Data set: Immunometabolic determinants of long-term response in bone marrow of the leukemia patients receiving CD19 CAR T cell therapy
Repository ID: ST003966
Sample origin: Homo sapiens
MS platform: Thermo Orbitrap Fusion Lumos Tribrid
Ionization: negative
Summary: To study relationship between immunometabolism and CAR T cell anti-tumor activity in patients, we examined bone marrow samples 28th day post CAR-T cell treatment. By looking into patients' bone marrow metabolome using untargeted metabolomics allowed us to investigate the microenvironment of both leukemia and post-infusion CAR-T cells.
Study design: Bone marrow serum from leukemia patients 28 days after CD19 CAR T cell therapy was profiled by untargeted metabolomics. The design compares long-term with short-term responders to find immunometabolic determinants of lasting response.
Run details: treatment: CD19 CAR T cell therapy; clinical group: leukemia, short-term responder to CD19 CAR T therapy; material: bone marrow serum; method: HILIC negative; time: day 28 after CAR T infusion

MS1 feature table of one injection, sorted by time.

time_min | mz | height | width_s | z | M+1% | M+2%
9.28 | 265.048 | 2.0e5 | 2 | - | - | -
9.28 | 112.937 | 1.8e5 | 5 | - | - | -
9.28 | 114.027 | 1.7e5 | 2 | - | - | -
9.28 | 320.063 | 1.4e5 | 2 | - | - | -
9.28 | 302.052 | 1.3e5 | 2 | - | - | -
9.28 | 204.015 | 9.3e4 | 2 | - | - | -
9.29 | 369.039 | 7.6e5 | 3 | 1 | 6 | 9
9.29 | 194.039 | 1.5e5 | 7 | - | - | -
9.29 | 88.988 | 1.4e5 | 14 | - | - | -
9.29 | 265.919 | 1.0e5 | 4 | - | - | -
9.29 | 488.989 | 1.0e5 | 2 | - | - | -
9.29 | 115.004 | 9.7e4 | 14 | - | - | -
9.30 | 252.915 | 4.0e5 | 3 | - | - | -
9.30 | 470.670 | 2.8e5 | 2 | 2 | 48 | -
9.30 | 218.905 | 1.8e5 | 5 | - | - | -
9.30 | 314.877 | 1.7e5 | 3 | - | - | -
9.30 | 175.937 | 1.5e5 | 3 | - | - | -
9.30 | 196.976 | 1.5e5 | 2 | - | - | -
9.30 | 254.894 | 1.3e5 | 2 | - | - | -
9.30 | 158.939 | 1.2e5 | 20 | - | - | -
9.30 | 330.842 | 1.0e5 | 4 | - | - | -
9.30 | 467.007 | 9.9e4 | 2 | - | - | -
9.30 | 292.895 | 8.8e4 | 3 | - | - | -
9.31 | 79.957 | 5.8e5 | 3 | - | - | -
9.31 | 97.959 | 4.9e5 | 3 | - | - | -
9.31 | 195.927 | 3.9e5 | 3 | - | - | -
9.31 | 176.917 | 3.8e5 | 3 | - | - | -
9.31 | 176.934 | 1.6e5 | 3 | - | - | -
9.31 | 259.840 | 1.2e5 | 2 | - | - | -
9.31 | 236.884 | 8.0e4 | 2 | - | - | -
9.31 | 196.885 | 7.7e4 | 3 | - | - | -
9.34 | 133.014 | 5.9e5 | 16 | - | - | -
9.34 | 73.030 | 5.5e5 | 3 | - | - | -
9.34 | 336.859 | 3.8e5 | 2 | - | - | -
9.34 | 111.009 | 2.4e5 | 5 | - | - | -
9.34 | 197.049 | 1.0e5 | 7 | - | - | -
9.34 | 456.809 | 9.1e4 | 2 | - | - | -
9.34 | 173.009 | 6.9e4 | 14 | - | - | -
9.35 | 343.995 | 7.3e5 | 4 | 1 | 12 | -
9.35 | 238.891 | 2.4e5 | 4 | - | - | -
